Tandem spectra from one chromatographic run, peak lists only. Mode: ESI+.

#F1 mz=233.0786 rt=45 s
84.960 [46]; 95.084 [7]; 105.035 [9]; 113.962 [11]; 116.963 [8]; 125.986 [24]; 128.983 [10]; 131.000 [11]; 143.993 [16]; 144.955 [10]; 151.048 [8]; 157.996 [8]; 163.029 [16]; 163.078 [8]; 168.980 [9]; 178.995 [10]; 180.979 [12]; 185.068 [8]; 190.964 [10]; 198.989 [8]; 208.977 [11]; 233.080 [100]

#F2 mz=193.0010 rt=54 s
84.082 [16]; 84.959 [100]; 100.014 [19]; 100.991 [13]; 107.047 [14]; 121.062 [36]; 128.965 [10]; 128.989 [11]; 131.912 [20]; 132.984 [16]; 133.014 [22]; 133.053 [12]; 134.111 [15]; 135.048 [13]; 136.989 [14]; 147.001 [17]; 147.080 [14]; 148.106 [13]; 164.102 [16]; 165.004 [14]; 174.989 [37]; 182.052 [24]

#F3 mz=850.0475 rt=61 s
183.951 [9]; 212.914 [6]; 227.926 [10]; 230.923 [10]; 245.932 [11]; 247.921 [6]; 248.917 [7]; 299.927 [9]; 307.213 [6]; 319.929 [9]; 334.930 [6]; 400.941 [6]; 411.937 [6]; 523.951 [7]; 525.353 [6]; 543.959 [20]; 635.982 [8]; 675.996 [18]; 676.977 [9]; 808.005 [100]; 809.000 [20]; 850.045 [10]

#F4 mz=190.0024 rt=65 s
78.988 [11]; 84.959 [100]; 94.062 [5]; 95.046 [13]; 100.955 [6]; 102.969 [11]; 112.993 [8]; 125.986 [10]; 136.951 [10]; 138.130 [7]; 144.000 [26]; 144.991 [8]; 145.015 [14]; 146.023 [13]; 149.023 [14]; 155.018 [11]; 162.009 [9]; 162.972 [12]; 163.026 [12]; 167.965 [11]; 172.136 [11]; 181.038 [13]

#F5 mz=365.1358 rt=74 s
86.087 [4]; 91.057 [4]; 123.078 [4]; 156.067 [4]; 192.910 [5]; 212.131 [6]; 214.147 [4]; 219.016 [5]; 240.119 [5]; 266.907 [4]; 281.149 [15]; 282.152 [5]; 293.037 [4]; 300.021 [4]; 309.202 [6]; 313.817 [5]; 329.161 [12]; 347.181 [7]; 348.184 [5]; 350.110 [5]; 354.962 [4]; 365.138 [100]

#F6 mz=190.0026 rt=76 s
77.037 [12]; 84.959 [100]; 85.958 [9]; 88.955 [14]; 102.971 [12]; 111.080 [7]; 117.019 [13]; 118.943 [22]; 118.978 [7]; 123.965 [5]; 124.969 [5]; 129.101 [14]; 129.945 [12]; 131.074 [16]; 143.054 [7]; 149.989 [10]; 153.100 [4]; 161.011 [7]; 162.005 [9]; 171.105 [14]; 181.033 [5]; 187.001 [9]

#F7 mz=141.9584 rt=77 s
81.035 [14]; 84.015 [15]; 84.960 [100]; 90.946 [13]; 97.064 [20]; 97.967 [62]; 99.945 [13]; 101.072 [21]; 102.972 [17]; 104.030 [14]; 113.026 [17]; 113.963 [66]; 115.945 [13]; 118.940 [13]; 124.086 [14]; 125.095 [13]; 125.985 [19]; 128.025 [17]; 131.976 [23]; 133.953 [16]; 134.944 [14]; 134.963 [17]

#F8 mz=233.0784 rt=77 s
84.959 [76]; 88.952 [13]; 100.960 [18]; 113.962 [18]; 125.992 [13]; 134.109 [14]; 144.959 [13]; 145.021 [19]; 154.982 [15]; 160.984 [12]; 162.966 [17]; 163.026 [25]; 165.009 [17]; 181.037 [29]; 187.116 [14]; 193.004 [40]; 197.006 [18]; 207.041 [12]; 208.980 [33]; 214.151 [18]; 215.021 [11]; 233.076 [100]

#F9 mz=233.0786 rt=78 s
84.040 [6]; 84.959 [56]; 100.975 [16]; 105.035 [10]; 110.974 [7]; 120.010 [7]; 120.979 [5]; 125.985 [30]; 132.103 [6]; 144.961 [11]; 149.010 [5]; 162.968 [11]; 164.005 [8]; 174.992 [6]; 181.035 [6]; 183.016 [10]; 188.968 [6]; 190.968 [7]; 213.917 [7]; 215.147 [6]; 216.163 [7]; 233.080 [100]

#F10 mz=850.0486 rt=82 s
136.908 [4]; 164.029 [5]; 227.932 [4]; 245.941 [23]; 247.929 [9]; 304.030 [4]; 355.986 [8]; 359.957 [9]; 389.986 [4]; 411.943 [7]; 526.511 [5]; 581.042 [4]; 614.872 [4]; 633.698 [5]; 640.886 [5]; 675.085 [4]; 675.953 [6]; 695.999 [7]; 807.911 [10]; 808.003 [100]; 808.991 [17]; 850.048 [11]

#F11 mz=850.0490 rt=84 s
149.949 [13]; 227.923 [22]; 228.909 [11]; 232.915 [7]; 245.934 [9]; 248.911 [8]; 319.933 [10]; 339.985 [7]; 354.870 [7]; 408.985 [12]; 451.961 [8]; 543.968 [7]; 583.965 [10]; 655.986 [7]; 656.016 [7]; 659.931 [8]; 675.972 [11]; 676.979 [8]; 807.922 [12]; 808.001 [100]; 808.271 [7]; 809.003 [32]

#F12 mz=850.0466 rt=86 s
105.031 [4]; 153.003 [5]; 216.020 [5]; 228.916 [7]; 258.940 [4]; 276.954 [4]; 292.917 [5]; 295.912 [5]; 299.921 [5]; 336.802 [5]; 345.045 [5]; 361.994 [4]; 563.967 [8]; 583.979 [5]; 623.830 [5]; 638.834 [4]; 675.980 [14]; 693.996 [5]; 807.937 [9]; 808.002 [100]; 809.012 [20]; 850.038 [7]

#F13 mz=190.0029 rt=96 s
84.959 [100]; 86.958 [7]; 88.954 [10]; 96.089 [12]; 100.933 [8]; 102.969 [4]; 111.014 [8]; 118.945 [8]; 125.958 [8]; 125.987 [7]; 133.905 [7]; 139.075 [13]; 142.999 [6]; 145.012 [11]; 162.969 [30]; 163.031 [20]; 173.124 [9]; 181.010 [15]

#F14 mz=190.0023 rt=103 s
84.958 [100]; 100.992 [10]; 105.030 [7]; 111.042 [13]; 113.097 [7]; 118.976 [12]; 124.989 [9]; 126.910 [11]; 144.954 [10]; 144.983 [13]; 146.973 [7]; 154.967 [15]; 155.104 [10]; 162.966 [5]; 163.026 [31]

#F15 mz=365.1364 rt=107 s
86.098 [6]; 110.060 [8]; 145.070 [5]; 146.974 [5]; 172.097 [9]; 172.997 [5]; 182.998 [8]; 184.942 [5]; 188.095 [11]; 215.088 [7]; 229.069 [5]; 237.979 [5]; 258.132 [5]; 272.956 [5]; 274.951 [5]; 292.006 [7]; 294.064 [5]; 329.172 [12]; 339.232 [7]; 347.176 [12]; 355.222 [6]; 365.136 [100]

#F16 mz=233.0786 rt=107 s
84.961 [17]; 85.963 [7]; 93.071 [8]; 125.986 [8]; 143.998 [28]; 144.965 [7]; 145.018 [27]; 146.064 [9]; 146.997 [11]; 162.007 [7]; 162.968 [8]; 164.029 [7]; 165.065 [8]; 190.963 [9]; 193.004 [15]; 209.064 [7]; 214.112 [7]; 215.029 [7]; 215.146 [7]; 217.021 [8]; 218.065 [9]; 233.080 [100]

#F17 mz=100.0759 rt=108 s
94.028 [20]; 100.077 [100]

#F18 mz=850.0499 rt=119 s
138.093 [5]; 167.940 [9]; 212.919 [5]; 215.029 [5]; 227.927 [15]; 228.910 [9]; 245.926 [5]; 248.926 [5]; 269.997 [6]; 337.874 [6]; 346.074 [6]; 357.399 [6]; 388.989 [6]; 403.150 [5]; 451.963 [7]; 543.954 [6]; 563.973 [9]; 643.410 [5]; 675.988 [12]; 808.005 [100]; 809.009 [15]; 850.039 [10]

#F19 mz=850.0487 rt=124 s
183.953 [5]; 204.963 [6]; 211.938 [4]; 212.920 [5]; 227.927 [5]; 237.943 [6]; 243.945 [9]; 245.935 [13]; 247.936 [5]; 336.964 [5]; 584.015 [6]; 599.954 [4]; 647.903 [4]; 648.512 [5]; 661.934 [5]; 675.988 [6]; 693.991 [8]; 696.828 [5]; 807.860 [4]; 808.001 [100]; 809.000 [21]; 850.060 [6]

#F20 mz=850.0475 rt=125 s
156.013 [5]; 175.987 [8]; 185.954 [7]; 207.063 [5]; 227.922 [14]; 237.953 [6]; 246.924 [19]; 249.905 [6]; 297.933 [6]; 356.003 [6]; 461.007 [7]; 481.446 [6]; 543.958 [14]; 655.973 [6]; 675.980 [13]; 721.031 [6]; 766.465 [6]; 808.000 [100]; 809.013 [13]; 810.007 [8]; 810.995 [6]; 850.051 [19]

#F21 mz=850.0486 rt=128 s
155.000 [5]; 234.960 [7]; 245.936 [10]; 246.923 [5]; 255.998 [5]; 289.947 [5]; 300.914 [5]; 314.991 [5]; 337.106 [5]; 461.008 [5]; 543.968 [6]; 563.963 [6]; 564.959 [5]; 595.011 [5]; 637.603 [4]; 675.975 [11]; 696.000 [12]; 714.508 [5]; 808.000 [100]; 808.601 [5]; 809.007 [10]; 850.042 [8]

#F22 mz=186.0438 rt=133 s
77.036 [3]; 81.020 [9]; 84.960 [100]; 98.978 [6]; 99.968 [10]; 102.970 [13]; 107.090 [9]; 111.040 [12]; 116.974 [8]; 118.963 [8]; 119.975 [12]; 132.967 [6]; 138.055 [6]; 141.096 [5]; 159.034 [8]; 162.007 [9]; 163.028 [8]; 179.006 [7]; 181.037 [13]

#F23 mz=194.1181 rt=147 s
81.070 [15]; 84.961 [12]; 93.071 [15]; 96.978 [9]; 103.941 [7]; 107.049 [22]; 130.964 [11]; 135.002 [18]; 135.041 [40]; 135.109 [15]; 155.973 [5]; 157.021 [19]; 164.986 [19]; 166.984 [8]; 167.122 [12]; 171.955 [11]; 194.119 [100]

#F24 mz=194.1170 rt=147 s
81.071 [7]; 90.950 [5]; 102.945 [8]; 106.993 [9]; 107.050 [10]; 123.045 [6]; 133.006 [8]; 134.071 [7]; 135.041 [12]; 137.053 [9]; 179.010 [8]; 194.119 [100]

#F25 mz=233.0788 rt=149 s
84.958 [35]; 86.095 [27]; 87.101 [29]; 105.033 [24]; 118.085 [7]; 125.986 [11]; 159.050 [7]; 163.028 [14]; 164.986 [6]; 165.004 [7]; 168.065 [6]; 171.036 [7]; 186.173 [7]; 193.001 [7]; 197.011 [16]; 205.026 [9]; 205.097 [8]; 207.028 [6]; 215.089 [16]; 217.046 [8]; 223.057 [12]; 233.079 [100]

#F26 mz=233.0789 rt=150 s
79.055 [10]; 84.958 [21]; 86.061 [17]; 86.095 [55]; 87.099 [38]; 113.058 [12]; 113.965 [10]; 125.987 [22]; 144.002 [15]; 154.076 [15]; 163.000 [13]; 168.074 [15]; 174.981 [10]; 184.964 [18]; 191.113 [12]; 196.101 [21]; 207.060 [11]; 209.067 [15]; 214.142 [10]; 215.025 [11]; 228.961 [13]; 233.081 [100]

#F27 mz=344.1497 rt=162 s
105.033 [8]; 125.059 [7]; 139.036 [3]; 153.055 [7]; 154.062 [6]; 163.075 [17]; 165.070 [6]; 170.058 [3]; 183.080 [4]; 185.081 [42]; 207.079 [4]; 211.076 [45]; 212.081 [4]; 225.091 [4]; 245.099 [3]; 263.107 [5]; 270.114 [5]; 285.112 [24]; 286.116 [5]; 291.103 [4]; 309.112 [3]; 344.151 [100]

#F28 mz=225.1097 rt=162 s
77.038 [7]; 81.033 [6]; 82.064 [7]; 93.071 [6]; 94.063 [7]; 95.045 [6]; 100.980 [6]; 112.035 [7]; 133.108 [7]; 137.097 [7]; 163.103 [7]; 167.070 [8]; 168.112 [7]; 181.069 [13]; 190.073 [10]; 192.036 [11]; 199.030 [7]; 200.049 [8]; 207.069 [8]; 209.156 [15]; 217.031 [6]; 225.110 [100]

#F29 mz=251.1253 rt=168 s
96.080 [1]; 97.025 [2]; 98.974 [2]; 107.047 [1]; 109.066 [2]; 120.079 [2]; 133.045 [1]; 134.094 [1]; 144.060 [2]; 175.110 [1]; 176.143 [5]; 193.059 [2]; 202.073 [1]; 204.137 [8]; 204.163 [1]; 205.143 [2]; 206.156 [1]; 211.080 [1]; 233.094 [1]; 234.151 [6]; 242.064 [1]; 251.126 [100]

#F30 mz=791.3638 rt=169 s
131.049 [3]; 132.057 [3]; 149.059 [5]; 161.094 [2]; 199.078 [7]; 211.076 [50]; 212.079 [8]; 213.087 [3]; 223.073 [3]; 225.090 [15]; 226.095 [5]; 237.093 [11]; 241.086 [5]; 251.107 [3]; 279.138 [100]; 280.140 [17]; 281.141 [3]; 297.149 [64]; 298.154 [12]; 299.155 [3]; 315.159 [41]; 316.166 [5]

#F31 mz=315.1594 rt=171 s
86.098 [5]; 105.034 [19]; 107.048 [6]; 120.079 [11]; 129.066 [4]; 149.060 [100]; 150.064 [8]; 151.037 [5]; 159.082 [4]; 199.078 [5]; 211.076 [38]; 212.080 [4]; 225.089 [11]; 226.095 [4]; 237.091 [27]; 241.086 [7]; 253.128 [5]; 279.138 [38]; 280.143 [11]; 295.134 [7]; 296.189 [7]; 313.213 [17]

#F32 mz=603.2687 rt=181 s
151.040 [1]; 153.022 [7]; 154.026 [1]; 165.022 [2]; 171.033 [4]; 179.037 [1]; 183.034 [1]; 189.042 [3]; 191.037 [4]; 209.048 [16]; 210.050 [2]; 227.059 [42]; 228.062 [4]; 245.070 [46]; 246.071 [3]; 263.080 [39]; 264.083 [4]; 281.091 [3]; 415.165 [100]; 416.169 [20]; 417.168 [4]; 433.177 [6]

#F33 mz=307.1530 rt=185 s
85.027 [49]; 85.064 [10]; 107.046 [23]; 109.028 [10]; 131.049 [39]; 133.061 [18]; 136.078 [9]; 147.081 [17]; 147.118 [10]; 167.105 [17]; 174.104 [10]; 182.081 [10]; 187.113 [16]; 209.156 [11]; 250.093 [9]; 251.135 [9]; 290.212 [35]; 291.210 [17]; 305.137 [12]; 305.187 [11]; 305.220 [14]; 307.156 [100]

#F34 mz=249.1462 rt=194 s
83.050 [7]; 99.082 [11]; 109.063 [7]; 111.080 [14]; 131.082 [13]; 134.070 [7]; 138.054 [12]; 145.103 [8]; 147.087 [7]; 156.107 [8]; 160.988 [8]; 161.075 [7]; 163.069 [10]; 169.981 [8]; 173.014 [8]; 189.052 [12]; 193.078 [10]; 195.112 [9]; 197.017 [7]; 207.096 [12]; 227.064 [15]; 249.146 [100]

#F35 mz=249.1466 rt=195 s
93.070 [10]; 105.034 [7]; 105.075 [6]; 107.085 [6]; 117.005 [7]; 121.063 [8]; 124.084 [6]; 142.088 [6]; 149.098 [12]; 151.111 [5]; 153.094 [8]; 154.074 [7]; 166.056 [7]; 166.161 [6]; 178.072 [9]; 181.085 [7]; 185.088 [5]; 211.065 [7]; 219.096 [7]; 236.112 [6]; 247.101 [10]; 249.148 [100]

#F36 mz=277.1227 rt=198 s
81.068 [71]; 124.082 [38]; 130.960 [41]; 136.076 [37]; 137.058 [38]; 163.112 [55]; 179.056 [44]; 191.928 [36]; 194.074 [47]; 202.082 [100]; 203.073 [53]; 215.087 [58]; 218.111 [49]; 226.079 [52]; 231.118 [55]; 234.067 [42]; 234.100 [50]; 245.091 [50]; 248.084 [65]; 249.091 [95]; 259.118 [85]; 262.102 [67]

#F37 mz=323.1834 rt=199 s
93.074 [5]; 95.061 [6]; 97.026 [5]; 123.040 [9]; 132.055 [5]; 149.060 [7]; 149.095 [7]; 161.093 [5]; 173.112 [5]; 184.091 [5]; 186.151 [5]; 210.911 [5]; 223.090 [8]; 239.154 [6]; 249.150 [9]; 277.223 [5]; 280.168 [5]; 305.235 [6]; 306.174 [7]; 317.171 [9]; 321.158 [12]; 323.184 [100]

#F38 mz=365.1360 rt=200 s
103.050 [8]; 118.088 [9]; 121.067 [8]; 125.094 [15]; 146.075 [8]; 159.092 [14]; 167.082 [8]; 175.074 [13]; 193.131 [10]; 194.092 [8]; 197.012 [8]; 223.073 [9]; 236.164 [11]; 249.154 [10]; 250.998 [9]; 267.159 [8]; 284.121 [11]; 345.178 [8]; 349.250 [21]; 363.204 [22]; 363.267 [17]; 365.139 [100]

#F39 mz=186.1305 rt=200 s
79.020 [12]; 81.001 [8]; 84.959 [33]; 89.039 [9]; 89.053 [14]; 110.972 [8]; 111.048 [12]; 116.974 [8]; 119.017 [10]; 120.979 [10]; 121.099 [15]; 125.986 [15]; 127.091 [20]; 142.001 [10]; 145.103 [37]; 153.054 [8]; 154.056 [10]; 157.102 [8]; 163.115 [100]; 181.039 [10]; 183.119 [10]; 186.132 [19]

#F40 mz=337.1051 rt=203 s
95.048 [2]; 95.085 [2]; 107.047 [2]; 116.005 [2]; 130.066 [3]; 149.098 [3]; 151.072 [2]; 155.071 [2]; 155.109 [2]; 167.074 [2]; 171.112 [2]; 185.078 [2]; 210.118 [2]; 221.132 [2]; 222.083 [3]; 277.175 [3]; 284.113 [2]; 322.193 [2]; 335.110 [2]; 335.183 [64]; 335.222 [11]; 337.106 [100]

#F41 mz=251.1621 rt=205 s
85.066 [2]; 95.049 [2]; 99.038 [3]; 105.067 [2]; 108.080 [2]; 111.081 [2]; 113.021 [2]; 119.089 [3]; 126.090 [3]; 133.016 [2]; 137.060 [2]; 151.112 [4]; 169.077 [2]; 173.062 [2]; 181.044 [2]; 181.097 [2]; 183.027 [2]; 187.154 [2]; 206.067 [3]; 217.125 [2]; 233.157 [5]; 251.163 [100]

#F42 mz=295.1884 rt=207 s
105.036 [7]; 107.043 [5]; 111.081 [6]; 117.065 [7]; 125.093 [7]; 135.045 [11]; 137.059 [7]; 154.166 [6]; 164.076 [5]; 165.090 [5]; 190.142 [6]; 197.017 [8]; 208.089 [5]; 209.120 [15]; 215.124 [6]; 218.132 [5]; 251.111 [6]; 277.219 [5]; 279.148 [7]; 279.200 [6]; 293.173 [9]; 295.192 [100]

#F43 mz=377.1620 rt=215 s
105.034 [5]; 112.992 [2]; 117.000 [3]; 147.982 [2]; 149.062 [2]; 157.052 [2]; 160.991 [13]; 179.002 [13]; 191.059 [2]; 197.012 [14]; 197.082 [9]; 206.089 [6]; 209.067 [2]; 215.021 [10]; 258.053 [1]; 258.101 [100]; 259.104 [4]; 277.075 [2]; 295.085 [5]; 296.091 [1]; 313.095 [3]; 375.215 [1]

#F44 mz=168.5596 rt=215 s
77.038 [6]; 85.062 [3]; 90.968 [3]; 95.052 [8]; 96.034 [4]; 97.104 [4]; 105.034 [100]; 106.015 [4]; 106.036 [9]; 109.106 [4]; 112.990 [14]; 115.005 [11]; 127.005 [7]; 131.003 [4]; 133.026 [8]; 135.056 [5]; 147.033 [8]; 151.028 [3]; 157.049 [8]; 165.043 [4]; 166.016 [4]; 166.061 [10]

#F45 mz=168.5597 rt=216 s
77.038 [19]; 85.064 [5]; 86.957 [12]; 91.055 [8]; 95.048 [7]; 105.034 [100]; 106.036 [7]; 107.084 [7]; 110.974 [7]; 112.992 [22]; 115.009 [16]; 119.001 [4]; 140.080 [6]; 141.072 [8]; 149.010 [4]; 151.028 [4]; 164.068 [7]; 166.061 [13]

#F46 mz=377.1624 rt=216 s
99.045 [2]; 105.033 [9]; 121.100 [1]; 149.058 [5]; 160.991 [11]; 173.045 [3]; 179.001 [11]; 180.006 [2]; 197.012 [11]; 197.083 [10]; 200.046 [1]; 206.089 [7]; 209.072 [2]; 209.200 [1]; 215.022 [8]; 249.118 [2]; 258.102 [100]; 259.104 [4]; 277.078 [3]; 295.086 [3]; 341.202 [1]; 375.188 [2]

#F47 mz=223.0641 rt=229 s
96.989 [21]; 121.099 [21]; 125.097 [37]; 126.045 [20]; 137.095 [40]; 176.984 [24]; 186.092 [23]; 188.124 [39]; 188.988 [44]; 190.999 [61]; 192.998 [21]; 195.067 [21]; 201.083 [34]; 205.159 [29]; 207.035 [98]; 208.034 [28]; 209.012 [100]; 210.002 [25]; 213.099 [21]; 218.981 [21]; 221.121 [23]; 223.066 [41]

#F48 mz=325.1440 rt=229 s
107.049 [50]; 107.085 [44]; 117.071 [21]; 133.064 [30]; 137.059 [24]; 139.081 [13]; 141.134 [15]; 146.038 [16]; 149.060 [23]; 151.111 [13]; 153.060 [14]; 153.089 [14]; 154.160 [15]; 163.037 [37]; 179.069 [14]; 213.064 [14]; 219.104 [17]; 231.102 [17]; 245.077 [18]; 281.213 [15]; 303.707 [13]; 325.140 [100]

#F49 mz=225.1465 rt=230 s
106.026 [14]; 109.102 [19]; 113.964 [14]; 115.075 [13]; 119.081 [15]; 123.079 [17]; 130.977 [16]; 135.080 [16]; 139.008 [13]; 143.109 [17]; 149.056 [19]; 173.131 [14]; 182.939 [15]; 191.999 [21]; 192.087 [14]; 194.104 [16]; 202.113 [13]; 203.103 [13]; 208.034 [24]; 210.981 [13]; 221.149 [12]; 225.145 [100]

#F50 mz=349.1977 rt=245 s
100.992 [4]; 104.986 [5]; 105.063 [5]; 123.115 [5]; 131.046 [4]; 151.094 [4]; 162.074 [8]; 162.099 [5]; 180.084 [5]; 182.162 [6]; 207.099 [5]; 230.088 [5]; 230.192 [5]; 235.071 [5]; 263.041 [5]; 285.148 [5]; 303.205 [6]; 309.152 [7]; 317.106 [5]; 323.055 [4]; 347.186 [21]; 349.201 [100]

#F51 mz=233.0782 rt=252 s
91.054 [8]; 93.070 [10]; 105.032 [16]; 108.955 [9]; 117.067 [16]; 119.085 [13]; 123.013 [9]; 144.960 [8]; 159.012 [11]; 160.992 [8]; 161.990 [10]; 163.043 [8]; 163.911 [9]; 177.004 [9]; 178.060 [9]; 179.015 [9]; 183.011 [9]; 197.012 [17]; 213.088 [8]; 217.060 [9]; 217.151 [9]; 233.080 [100]

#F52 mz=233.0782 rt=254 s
77.015 [13]; 79.011 [12]; 109.066 [9]; 109.103 [9]; 118.917 [21]; 126.046 [12]; 131.093 [16]; 135.038 [9]; 136.933 [30]; 143.089 [9]; 153.977 [10]; 155.993 [11]; 164.109 [12]; 180.842 [14]; 194.971 [10]; 196.935 [11]; 198.988 [10]; 203.087 [13]; 211.009 [11]; 214.099 [12]; 218.957 [9]; 233.082 [100]

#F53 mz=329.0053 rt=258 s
85.065 [2]; 93.070 [2]; 97.102 [2]; 98.962 [2]; 98.984 [100]; 100.988 [4]; 105.034 [5]; 105.065 [1]; 116.995 [6]; 118.046 [1]; 125.097 [1]; 135.081 [2]; 149.060 [13]; 174.993 [19]; 176.990 [2]; 207.038 [1]; 213.084 [1]; 223.130 [1]; 231.129 [1]; 252.998 [2]; 256.096 [1]; 284.176 [2]

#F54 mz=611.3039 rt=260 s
99.043 [6]; 112.082 [5]; 135.078 [5]; 141.092 [5]; 195.113 [6]; 197.014 [5]; 213.050 [6]; 213.112 [8]; 231.144 [5]; 257.141 [6]; 265.140 [7]; 268.063 [6]; 313.144 [7]; 337.102 [9]; 423.198 [8]; 438.212 [6]; 527.726 [5]; 575.273 [7]; 594.299 [6]; 608.338 [6]; 609.318 [9]; 611.308 [100]

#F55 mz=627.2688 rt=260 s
87.049 [9]; 125.098 [12]; 129.071 [16]; 139.113 [18]; 142.126 [9]; 150.998 [9]; 159.124 [14]; 171.079 [10]; 209.048 [14]; 227.128 [13]; 245.070 [25]; 255.146 [9]; 301.092 [10]; 335.143 [10]; 337.101 [10]; 389.203 [9]; 432.144 [10]; 439.161 [9]; 453.126 [9]; 457.167 [9]; 533.208 [10]; 627.268 [100]

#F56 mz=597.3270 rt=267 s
83.087 [9]; 95.085 [10]; 107.083 [17]; 135.124 [9]; 139.008 [8]; 145.053 [9]; 157.095 [8]; 207.073 [15]; 209.097 [15]; 213.018 [8]; 247.943 [8]; 261.113 [13]; 291.153 [11]; 331.157 [10]; 339.123 [11]; 368.772 [8]; 416.312 [8]; 479.250 [8]; 553.291 [10]; 582.382 [8]; 595.341 [63]; 597.329 [100]

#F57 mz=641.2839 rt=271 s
97.101 [14]; 153.022 [9]; 160.989 [6]; 171.100 [11]; 173.134 [7]; 189.045 [15]; 209.046 [22]; 227.061 [40]; 227.127 [50]; 228.125 [7]; 245.070 [44]; 250.071 [7]; 263.079 [23]; 264.079 [9]; 301.093 [6]; 302.095 [6]; 337.121 [6]; 437.198 [7]; 453.182 [17]; 638.388 [13]; 639.331 [9]; 641.289 [100]

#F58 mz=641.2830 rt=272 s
101.060 [10]; 120.085 [11]; 165.022 [22]; 171.111 [10]; 183.033 [15]; 191.036 [16]; 209.054 [18]; 211.048 [13]; 227.057 [36]; 227.129 [53]; 245.072 [26]; 263.083 [25]; 295.233 [14]; 303.117 [10]; 319.163 [11]; 431.200 [10]; 453.182 [20]; 593.394 [15]; 623.353 [10]; 638.358 [19]; 639.356 [14]; 641.287 [100]

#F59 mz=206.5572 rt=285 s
77.038 [9]; 81.034 [5]; 95.051 [4]; 105.033 [100]; 106.036 [10]; 116.998 [6]; 121.103 [4]; 136.973 [2]; 147.988 [3]; 149.061 [3]; 150.129 [3]; 153.992 [3]; 160.081 [2]; 160.992 [17]; 164.985 [3]; 168.991 [2]; 173.133 [2]; 179.003 [17]; 195.010 [2]; 197.013 [34]; 198.013 [2]; 204.057 [14]

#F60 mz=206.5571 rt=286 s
77.038 [7]; 81.032 [2]; 95.053 [3]; 105.033 [100]; 106.020 [2]; 106.037 [15]; 146.094 [3]; 151.130 [3]; 160.993 [5]; 161.994 [4]; 171.115 [3]; 178.969 [3]; 179.003 [10]; 182.126 [3]; 182.987 [3]; 194.972 [3]; 195.047 [6]; 195.931 [2]; 197.015 [17]; 198.025 [3]; 200.984 [2]; 204.056 [6]

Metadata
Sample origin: Homo sapiens
MS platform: maXis
Run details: material: stool; treatment: antibiotic use within <1 month; extract: 90% EtOH; clinical group: vaginal birth
Project: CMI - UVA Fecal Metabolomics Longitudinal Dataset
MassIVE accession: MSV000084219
